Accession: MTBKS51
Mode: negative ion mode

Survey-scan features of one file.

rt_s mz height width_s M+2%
644 125.874 1.0e1 7 -
644 289.794 6.1e0 3 -
645 127.878 7.1e0 6 -
646 199.857 1.9e1 4 -
646 135.904 1.3e1 5 -
647 171.933 8.0e0 3 -
648 118.933 1.7e1 5 -
648 101.936 1.7e1 16 -
648 187.856 1.4e1 6 -
649 103.921 1.5e1 4 -
650 113.931 7.2e0 6 -
650 137.013 3.2e1 5 -
651 118.998 1.0e1 7 -
651 134.895 1.7e1 10 -
651 216.858 1.7e1 9 -
652 168.993 8.1e0 3 -
653 146.941 2.4e1 6 -
654 199.854 2.9e1 7 -
654 187.982 7.1e0 10 -
655 118.996 1.3e1 7 -
655 272.789 1.8e1 6 -
655 200.867 1.5e1 5 -
656 262.869 9.1e0 4 -
656 173.879 2.2e1 5 -
656 112.991 1.1e1 8 -
656 168.996 7.8e0 4 -
657 125.932 4.4e1 29 -
657 206.979 2.5e1 10 -
657 216.866 1.6e1 7 -
657 352.864 9.1e0 5 -
658 178.980 1.0e1 3 -
659 146.945 2.1e1 7 -
659 485.288 6.1e0 4 -
659 145.934 1.9e1 4 -
659 171.875 1.2e1 8 -
660 118.931 1.7e1 6 -
660 190.928 1.0e1 6 -
660 128.931 8.1e0 5 -
660 225.901 6.1e0 5 -
660 134.899 2.1e1 9 -
660 297.166 7.1e0 3 -
661 911.335 9.1e0 5 -
661 103.923 1.7e1 21 -
662 178.978 1.3e1 4 -
663 134.989 1.2e1 5 -
663 190.928 9.9e0 4 -
663 217.858 9.7e0 5 -
663 273.799 7.4e0 5 -
664 144.926 4.5e1 19 -
664 215.877 1.0e1 9 -
664 136.901 8.8e0 9 -
664 118.995 8.1e0 7 -
664 710.512 6.1e0 4 -
664 137.011 4.5e1 48 -
665 113.933 9.1e0 5 -
665 378.787 8.9e0 5 -
666 183.022 1.3e1 3 -
666 277.216 1.0e1 5 -
666 128.935 6.3e0 2 -
666 187.856 1.6e1 3 -
667 112.986 1.6e1 6 -
667 297.154 1.4e1 5 -
668 134.899 2.4e1 5 -
668 191.872 7.1e0 3 -
668 145.932 1.7e1 4 -
668 173.875 1.6e1 5 -
669 172.870 1.9e1 6 -
669 200.866 1.7e1 7 -
670 144.928 4.0e1 5 -
671 206.974 2.2e1 3 -
671 146.945 2.2e1 4 -
671 134.897 2.1e1 6 -
672 199.858 2.9e1 4 -
672 101.935 2.4e1 6 -
672 135.907 9.1e0 5 -
672 172.865 1.5e1 3 -
672 183.016 1.3e1 5 -
672 113.932 9.1e0 5 -
673 103.921 1.7e1 4 -
673 178.982 1.4e1 4 -
674 113.930 6.2e0 5 -
675 559.316 2.7e1 3 -
675 190.935 1.1e1 9 -
675 162.987 1.8e1 9 -
675 189.865 9.1e0 4 -
676 117.929 3.6e1 6 -
676 188.869 8.1e0 9 -
676 136.891 7.5e0 3 -
676 134.992 1.6e1 24 -
677 144.925 3.8e1 13 -
677 174.875 2.0e1 10 -
677 911.362 9.4e0 5 -
678 145.932 2.1e1 9 -
678 112.990 1.5e1 7 -
679 272.799 1.5e1 4 -
679 113.931 7.1e0 3 -
679 118.996 1.3e1 5 -
680 135.902 1.0e1 9 -
680 101.936 1.6e1 5 -
681 513.313 1.9e1 8 -
